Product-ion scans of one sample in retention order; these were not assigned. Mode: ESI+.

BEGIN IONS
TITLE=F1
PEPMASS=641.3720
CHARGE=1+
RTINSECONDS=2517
195.0573 100
297.3425 8
351.3408 9
353.2686 18
354.3756 8
381.3835 8
391.3168 11
393.4078 9
409.4464 14
421.3897 9
456.4641 23
463.5003 8
495.8564 9
517.4719 64
525.0454 8
557.5925 8
560.6459 12
578.6649 11
581.5259 23
583.6048 19
585.5350 10
595.9608 27
596.6592 13
605.7556 9
606.6351 14
622.5524 21
623.6099 34
624.6483 26
END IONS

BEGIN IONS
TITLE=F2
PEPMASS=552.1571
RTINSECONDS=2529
221.1505 3
237.0485 100
239.2077 12
489.4294 4
503.1412 27
507.4810 8
533.4920 4
534.5933 16
535.2184 15
END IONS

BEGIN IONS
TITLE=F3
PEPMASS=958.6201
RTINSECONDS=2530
286.8349 7
599.4999 10
629.4696 6
632.6366 12
651.6102 16
652.6459 26
653.6506 100
664.7150 4
669.6294 5
675.4030 6
702.3590 4
716.4606 7
755.9821 5
768.6169 7
798.7897 4
812.9030 5
818.5302 6
838.6963 4
840.2327 7
871.6714 8
873.5122 6
876.5629 9
897.7760 9
898.5046 7
900.6815 19
915.2217 5
922.5275 11
940.6141 34
END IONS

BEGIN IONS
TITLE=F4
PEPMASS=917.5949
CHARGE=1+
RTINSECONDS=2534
219.1786 39
362.2126 22
469.4428 34
470.3374 59
471.4187 28
564.3602 40
611.2267 23
612.5023 26
629.7004 79
632.3694 16
634.3904 13
686.4816 36
723.6658 12
732.4974 20
742.4155 17
770.5874 11
772.5906 15
796.6071 10
799.6184 100
819.6083 14
852.4689 10
854.6885 9
857.6508 30
858.6058 22
859.4680 9
872.6398 14
898.8628 22
899.6301 21
END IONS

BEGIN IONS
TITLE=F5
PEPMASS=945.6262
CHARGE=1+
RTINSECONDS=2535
217.1829 4
219.2345 20
261.1286 20
279.1729 22
362.2425 27
464.2595 6
564.4376 6
578.6674 4
579.4323 10
580.4229 4
591.6158 3
624.5453 100
640.4724 3
648.5851 4
681.5425 3
725.6719 8
742.4406 5
770.6727 7
783.7323 5
787.5789 9
798.5989 5
799.6366 21
826.7777 4
882.5991 4
886.0933 5
887.5524 4
927.6968 10
930.8214 3
END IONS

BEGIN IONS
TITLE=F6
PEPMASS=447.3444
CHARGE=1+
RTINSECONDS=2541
85.1181 15
99.1050 15
141.0658 60
149.0257 14
289.1323 100
307.1919 25
END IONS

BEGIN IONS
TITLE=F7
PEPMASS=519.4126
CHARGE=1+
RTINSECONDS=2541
137.0312 6
183.2219 5
249.1473 13
271.1383 6
281.1930 10
293.3549 6
313.2534 5
319.0184 9
355.1472 6
384.3187 8
387.3154 7
391.3224 14
392.1950 11
393.4353 9
415.3466 13
422.4255 5
433.1346 6
445.5105 12
459.4665 16
461.3941 12
463.4074 5
473.3962 9
474.3594 58
483.5306 6
500.4566 43
501.5215 100
502.4675 22
503.3962 17
END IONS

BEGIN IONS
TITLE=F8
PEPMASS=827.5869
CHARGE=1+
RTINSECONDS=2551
95.0852 4
102.0546 100
121.1008 4
135.1160 3
146.9812 5
184.0723 14
243.9944 11
279.2668 10
305.9789 7
324.2886 3
643.4673 4
644.4691 6
767.4716 3
794.4661 5
END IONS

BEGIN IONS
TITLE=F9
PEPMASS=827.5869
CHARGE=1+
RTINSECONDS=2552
324.3172 25
361.3275 15
441.2730 4
496.3776 7
542.3101 29
583.5633 100
584.2109 6
767.5665 11
768.5596 7
782.5363 28
809.5697 7
END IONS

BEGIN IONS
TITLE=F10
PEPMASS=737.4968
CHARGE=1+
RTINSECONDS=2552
118.0494 13
124.9251 3
124.9988 5
176.9980 3
184.0723 100
185.0762 24
186.0774 9
334.9101 3
563.3397 3
565.5025 4
735.8176 3
END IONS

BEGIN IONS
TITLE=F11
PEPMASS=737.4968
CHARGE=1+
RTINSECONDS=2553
183.9952 14
185.0091 6
433.0779 4
552.6218 4
565.5565 15
595.4998 8
596.5646 100
620.6703 6
639.7012 4
674.6016 3
677.4092 6
679.5714 3
692.6565 5
693.6204 3
705.6812 5
719.7294 15
END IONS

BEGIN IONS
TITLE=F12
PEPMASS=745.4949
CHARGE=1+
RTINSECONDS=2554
194.9349 100
415.2332 3
489.2616 4
507.3171 4
551.5102 81
552.3090 4
573.4789 53
591.5073 7
727.5785 4
END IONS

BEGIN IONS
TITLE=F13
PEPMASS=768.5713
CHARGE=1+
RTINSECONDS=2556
95.0853 5
109.1007 4
198.9732 24
239.2358 9
313.2723 15
551.5005 100
END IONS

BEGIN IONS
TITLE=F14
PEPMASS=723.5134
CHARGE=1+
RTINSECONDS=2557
146.9810 15
184.0721 13
278.0473 3
456.0590 3
500.4796 4
518.4907 3
540.4712 100
664.4637 31
END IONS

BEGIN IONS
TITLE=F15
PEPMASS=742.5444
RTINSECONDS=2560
183.9876 52
379.3307 5
382.2097 8
395.3176 8
523.9778 6
545.5441 14
557.5400 6
559.5612 7
563.5089 15
579.5397 6
599.6312 11
601.6099 100
624.6271 5
641.4689 7
644.5453 9
649.4359 15
655.3162 5
661.6337 11
679.4863 10
681.7252 5
683.5084 87
684.6123 5
696.7911 10
697.6027 64
698.4565 7
710.6940 5
724.5164 27
725.5900 13
END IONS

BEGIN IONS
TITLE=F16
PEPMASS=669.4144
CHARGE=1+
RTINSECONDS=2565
194.9474 12
283.3137 6
311.3529 7
313.2094 6
369.2534 7
430.9993 11
432.0713 12
474.1019 8
483.3440 6
484.4436 16
505.9696 6
539.4718 6
544.5554 22
545.5298 12
557.4154 9
563.1907 10
564.2676 22
571.4393 21
575.4770 9
605.5632 8
606.5512 9
609.4056 13
611.4164 39
613.3391 100
623.4750 14
624.4376 36
650.7262 9
651.5991 31
END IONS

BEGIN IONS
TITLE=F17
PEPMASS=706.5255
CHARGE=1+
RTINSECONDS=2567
124.9993 3
184.0724 100
185.0761 23
186.0768 11
END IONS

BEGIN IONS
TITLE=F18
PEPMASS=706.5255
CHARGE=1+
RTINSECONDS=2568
183.9928 100
184.9717 30
186.0096 14
END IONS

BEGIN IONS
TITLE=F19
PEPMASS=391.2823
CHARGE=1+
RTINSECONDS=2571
113.0449 30
148.9532 98
166.9403 21
260.9419 17
279.0991 100
373.3560 8
END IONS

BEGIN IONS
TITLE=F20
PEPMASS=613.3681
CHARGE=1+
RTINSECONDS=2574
388.1160 5
389.1181 4
443.1751 5
444.1781 26
445.1813 33
499.2375 5
500.2406 50
501.2440 100
557.3060 5
END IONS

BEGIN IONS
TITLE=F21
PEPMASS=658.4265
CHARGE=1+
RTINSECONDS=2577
445.1810 4
499.2379 9
500.2402 64
501.2437 100
556.3018 31
557.3059 85
613.3677 23
END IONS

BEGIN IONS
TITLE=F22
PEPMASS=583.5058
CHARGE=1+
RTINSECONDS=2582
187.1471 4
189.1225 6
199.1862 4
201.1751 7
203.1666 12
261.2591 5
269.1819 16
271.2667 5
277.3076 6
279.2584 100
281.2364 5
285.2169 21
287.2696 5
297.3449 5
351.2390 4
419.4702 3
467.4869 4
481.5475 5
491.5296 21
493.5934 6
502.5696 4
509.5485 11
520.4905 12
525.5208 4
538.3263 6
547.6003 9
565.5418 63
566.6368 5
END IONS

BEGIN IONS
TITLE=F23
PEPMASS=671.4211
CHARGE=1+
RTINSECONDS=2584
163.0959 6
195.0922 6
243.0445 6
267.2390 7
415.2077 6
434.1902 7
473.2321 6
477.2522 6
540.7952 6
551.6942 10
554.1514 10
557.0767 6
561.3243 7
564.2779 14
572.5073 7
573.6441 26
589.5798 8
590.4708 8
595.4382 12
608.3726 22
611.7349 25
612.5312 100
613.4272 27
625.7832 11
626.5038 49
652.8044 18
653.6003 46
654.6066 13
END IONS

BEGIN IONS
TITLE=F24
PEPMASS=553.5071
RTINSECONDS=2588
123.0757 11
124.0448 5
125.0747 7
137.0818 11
138.0793 4
139.1564 3
151.1484 6
165.1076 6
221.1684 12
222.1950 10
239.1961 100
240.1960 96
241.1525 13
END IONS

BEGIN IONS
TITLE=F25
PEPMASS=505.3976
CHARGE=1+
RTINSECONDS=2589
147.1005 6
195.0358 7
222.0202 5
267.1615 6
281.1689 21
282.2743 7
283.0983 23
307.2740 5
331.3751 5
341.3260 10
373.2574 8
417.0700 17
431.3414 7
442.3045 20
445.5146 11
446.4139 7
447.3835 14
459.3386 12
460.3197 77
463.4947 6
468.7607 7
469.5533 10
470.3997 8
486.8867 17
487.5839 100
488.4265 35
489.3163 7
496.6967 7
END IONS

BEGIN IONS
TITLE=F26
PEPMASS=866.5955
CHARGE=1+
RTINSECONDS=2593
258.0063 67
387.3747 9
554.3405 7
581.2592 9
602.3315 7
609.6183 76
610.4818 10
623.6101 8
627.5441 7
628.3117 9
652.3928 7
655.3152 23
679.7290 9
681.6740 100
726.5322 17
765.5168 26
768.6079 13
784.6654 13
785.6782 21
786.9739 8
792.7241 9
803.6814 27
806.4659 13
808.5833 7
821.6880 13
834.4244 9
848.7056 34
849.6809 9
END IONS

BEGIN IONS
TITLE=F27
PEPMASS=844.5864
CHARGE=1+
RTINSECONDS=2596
233.2799 4
518.4830 5
520.6082 5
551.5613 43
627.5839 100
659.6305 53
746.7263 6
781.5006 4
784.5807 11
785.6234 4
826.7152 17
END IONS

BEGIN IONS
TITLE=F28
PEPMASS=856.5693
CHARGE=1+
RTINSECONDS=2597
184.0151 100
185.0174 27
186.0730 8
612.6171 4
671.6941 79
769.6113 12
838.6984 9
END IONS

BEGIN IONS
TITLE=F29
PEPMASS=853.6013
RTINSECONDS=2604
324.3611 9
350.2753 11
361.2591 9
387.2490 6
496.3314 4
522.3784 4
542.3433 10
568.3523 9
609.5588 100
768.5349 7
793.4661 3
808.4548 20
END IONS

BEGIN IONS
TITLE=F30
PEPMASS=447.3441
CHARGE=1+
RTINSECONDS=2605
99.1200 16
141.1006 67
148.9532 9
289.1524 100
307.1614 32
END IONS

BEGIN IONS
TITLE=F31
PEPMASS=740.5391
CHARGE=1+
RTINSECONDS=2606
320.2596 5
377.3276 3
478.4971 4
572.3777 4
599.6268 20
604.7552 4
639.4635 8
641.6759 6
642.5221 7
647.5004 13
677.5670 11
681.4884 7
686.6353 3
695.4832 100
722.6847 22
723.4742 3
END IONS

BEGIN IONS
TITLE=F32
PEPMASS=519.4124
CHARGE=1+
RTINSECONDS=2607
163.0288 5
179.0590 4
194.9963 11
278.1760 4
281.1185 9
382.4490 6
387.2705 8
389.2687 5
396.3172 5
410.3931 4
414.2810 6
415.1895 6
419.4037 6
420.5023 8
443.3790 5
445.2472 6
456.2661 17
459.4223 15
461.4439 10
473.2967 10
474.3571 60
478.5005 5
483.4646 7
500.5751 29
501.5007 100
502.4527 18
503.2481 15
510.8919 9
END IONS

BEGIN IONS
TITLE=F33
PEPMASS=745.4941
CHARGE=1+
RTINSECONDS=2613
184.0283 4
194.9439 100
415.2699 3
489.3462 4
551.5633 86
573.5306 48
591.6090 7
686.5515 4
727.5925 7
END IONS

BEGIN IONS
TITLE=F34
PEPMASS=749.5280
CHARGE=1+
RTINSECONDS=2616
184.0083 47
185.0660 25
195.0499 9
339.3137 15
365.2254 9
388.4666 13
391.3040 9
492.8883 11
493.8772 13
564.6019 16
576.6881 37
577.6743 90
578.6053 83
587.5403 13
594.6136 9
606.5908 9
608.3435 12
608.9575 9
651.5795 23
673.4150 11
686.6576 10
687.5225 10
690.6089 41
691.5338 25
704.9839 14
713.5303 14
731.5535 100
732.5253 31
END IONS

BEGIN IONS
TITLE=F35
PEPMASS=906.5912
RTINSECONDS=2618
281.0650 31
287.0032 27
341.1024 24
355.0292 41
429.1081 100
430.0366 16
578.5668 15
586.6274 13
601.6437 66
602.5964 12
633.6714 12
646.5980 23
647.6379 12
651.6171 11
661.6376 11
721.6600 34
819.7445 10
822.6095 12
826.0667 14
830.8370 12
836.1177 13
843.7428 15
846.5417 16
848.6825 49
860.8596 13
870.5431 18
889.0105 54
889.9698 40
END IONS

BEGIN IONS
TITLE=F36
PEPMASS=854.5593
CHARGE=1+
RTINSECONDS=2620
184.0079 100
184.9498 15
609.6345 3
610.5652 9
611.5813 23
810.6877 7
837.6732 3
END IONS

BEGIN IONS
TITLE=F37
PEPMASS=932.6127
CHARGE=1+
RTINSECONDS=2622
286.9890 100
287.9923 14
304.9983 4
END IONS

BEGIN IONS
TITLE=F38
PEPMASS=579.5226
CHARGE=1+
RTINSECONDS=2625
120.9909 4
122.9937 8
135.0371 13
136.0079 6
137.0200 7
149.0622 6
151.0998 8
152.1484 4
153.0441 4
163.0716 5
165.1049 6
221.2461 5
222.1758 4
239.1400 45
240.1587 47
241.1727 13
247.1464 17
248.2711 21
249.2104 6
265.2068 79
266.1674 100
267.1855 36
321.2381 14
322.2380 19
323.2584 13
504.6063 15
505.5565 23
561.5798 4
END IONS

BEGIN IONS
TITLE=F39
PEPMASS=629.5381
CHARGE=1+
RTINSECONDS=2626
269.2255 5
270.2812 5
341.3013 60
342.3074 100
343.3043 53
344.2631 3
396.3428 4
END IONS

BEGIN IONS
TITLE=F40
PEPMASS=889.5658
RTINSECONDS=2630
269.1715 3
344.3226 4
627.6340 18
628.5635 28
629.5724 100
704.5686 7
813.6986 4
829.5742 4
830.5613 3
831.6709 5
853.7295 4
871.6718 10
END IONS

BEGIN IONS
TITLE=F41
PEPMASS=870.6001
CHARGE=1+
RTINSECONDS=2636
184.0144 3
342.3076 6
577.5453 100
626.5996 9
627.5154 3
651.6412 7
652.6650 14
653.6572 74
671.5319 6
685.6139 13
706.8322 3
810.5105 12
812.5642 10
826.5237 3
852.0574 7
852.7157 16
END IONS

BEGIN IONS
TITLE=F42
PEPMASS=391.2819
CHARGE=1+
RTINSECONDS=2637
71.0898 12
113.0592 31
148.9367 97
166.9250 21
260.9741 24
279.1004 100
373.2544 8
END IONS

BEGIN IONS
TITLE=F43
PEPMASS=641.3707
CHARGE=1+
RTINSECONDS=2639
194.9434 100
195.7738 6
341.3602 4
342.3542 4
384.1956 5
447.3613 4
456.3786 4
465.3476 4
482.3880 5
515.5210 5
549.6340 4
550.5268 4
560.5786 13
565.3649 5
566.3883 5
577.4989 21
578.5471 32
581.4744 12
582.5187 5
583.3826 4
595.6493 7
596.5182 22
605.2382 5
606.5182 4
612.4795 4
622.6674 9
623.5175 47
624.4240 13
END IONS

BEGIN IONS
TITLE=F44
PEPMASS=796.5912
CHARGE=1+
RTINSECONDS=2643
95.0852 6
109.1007 5
184.0722 14
239.2354 3
265.2509 4
266.2543 4
313.2718 4
314.2752 5
339.2875 7
340.2910 5
577.5148 15
578.5186 28
579.5226 100
625.5153 4
END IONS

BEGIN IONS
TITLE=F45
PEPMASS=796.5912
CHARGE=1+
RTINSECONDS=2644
552.6559 4
577.6611 16
578.6372 32
579.5836 100
580.2975 4
625.5675 6
END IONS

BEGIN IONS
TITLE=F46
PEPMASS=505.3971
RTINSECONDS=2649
137.1665 4
157.0915 4
165.1273 4
268.1481 4
276.1694 4
281.1539 8
283.1408 12
291.2128 5
301.0431 4
343.2538 6
350.1892 5
365.3787 4
389.2678 10
408.4141 4
417.4117 9
424.1802 9
442.2378 11
445.4702 15
447.3187 14
449.4297 4
459.4620 23
460.4236 100
469.6978 16
473.4992 4
487.4055 99
488.3933 21
489.1801 14
491.2553 4
END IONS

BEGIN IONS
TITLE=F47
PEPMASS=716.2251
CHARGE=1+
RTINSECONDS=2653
184.0094 27
223.0429 4
281.0881 8
297.0327 8
341.0338 6
354.9971 27
371.0404 28
429.0600 100
429.7138 5
445.0654 62
519.1211 8
651.0663 10
667.0726 82
667.8954 3
681.2126 50
698.6250 4
END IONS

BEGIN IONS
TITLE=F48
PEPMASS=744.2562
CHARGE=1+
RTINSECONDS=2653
183.9637 7
222.9721 3
280.9823 7
297.0479 5
341.0579 6
355.0406 24
371.0452 21
429.0673 100
445.1088 36
519.2103 6
525.2981 5
526.3545 3
651.2034 4
667.1185 30
681.2208 27
684.5398 5
688.4097 6
END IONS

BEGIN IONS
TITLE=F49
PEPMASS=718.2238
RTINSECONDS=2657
184.0943 14
207.0069 3
281.1315 3
297.1166 5
355.1211 8
356.1293 5
357.0762 16
371.1353 14
372.0651 7
373.1029 16
429.1065 35
430.1349 23
431.0834 65
445.1480 15
446.1778 15
447.1208 39
520.2596 4
521.1532 5
653.1367 7
669.0312 100
682.3713 3
683.2373 57
699.7964 6
700.6244 4
END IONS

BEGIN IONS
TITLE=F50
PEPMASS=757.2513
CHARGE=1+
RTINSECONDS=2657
124.9988 4
146.9823 3
184.0722 100
185.0759 21
186.0773 12
577.4940 4
END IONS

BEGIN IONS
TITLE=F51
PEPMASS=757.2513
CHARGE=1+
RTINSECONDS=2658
183.9693 100
185.0376 25
186.0525 13
195.0269 4
480.2274 4
491.3618 3
538.4410 5
539.2358 3
573.5645 7
659.5126 7
675.5947 3
697.5055 30
698.6356 22
712.6843 4
722.5763 3
738.5444 7
739.5399 10
END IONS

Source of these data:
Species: Mus musculus
MS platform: LTQ Orbitrap Velos Pro
Run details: time: 7 days; method: lipidomics LC-MS/MS positive mode, LTQ Orbitrap Velos Pro; material: lung; treatment: mock inoculation (PBS)
Project: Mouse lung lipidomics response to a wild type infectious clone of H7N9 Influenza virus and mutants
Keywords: omics, lipidomics, H7N9
Accession: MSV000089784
